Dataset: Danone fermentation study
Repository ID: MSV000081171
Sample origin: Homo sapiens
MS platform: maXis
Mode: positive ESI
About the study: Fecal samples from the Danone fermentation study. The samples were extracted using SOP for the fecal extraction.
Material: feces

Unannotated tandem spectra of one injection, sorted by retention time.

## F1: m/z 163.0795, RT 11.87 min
85.0271	21
105.0327	100
121.1045	16
151.0489	8

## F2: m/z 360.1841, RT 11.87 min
105.0300	13
163.0746	100
164.0761	12
254.0911	4
260.0388	4
314.8820	7
335.9110	4
340.3571	3

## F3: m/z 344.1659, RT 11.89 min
105.0317	30
163.0749	100
164.0791	17

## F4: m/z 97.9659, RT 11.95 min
77.9878	86
87.0013	100
96.0069	60

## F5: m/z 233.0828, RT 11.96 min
89.0573	18
101.0600	12
105.0335	64
106.0310	14
129.1006	20
150.9898	25
154.9442	21
160.9697	12
160.9895	14
163.1409	10
177.9674	18
197.0104	45
204.9664	17
209.0656	100
210.9283	45
215.0222	28
228.9008	12
231.0399	12

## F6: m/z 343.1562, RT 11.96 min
105.0319	16
163.0740	100
164.0779	15

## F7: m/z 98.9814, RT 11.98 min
80.9715	5
86.9977	6
97.0094	13
98.9833	100

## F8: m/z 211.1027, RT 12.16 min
77.0389	3
105.0325	20
106.0393	6
149.0584	100
150.0619	15

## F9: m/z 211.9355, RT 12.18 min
105.0314	31
106.0364	6
125.9910	4
149.0593	100
150.0631	13
169.9150	3

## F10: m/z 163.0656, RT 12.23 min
105.0324	100
106.0369	6
111.9695	6
134.9584	13
138.9709	7
140.9763	7

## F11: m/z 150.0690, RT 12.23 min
77.0301	5
90.9056	6
103.9985	4
105.0328	100
126.9147	5
126.9716	5
131.9258	4
132.9745	4

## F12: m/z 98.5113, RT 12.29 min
77.9989	31
80.9704	20
86.0056	39
87.0028	88
96.0083	100
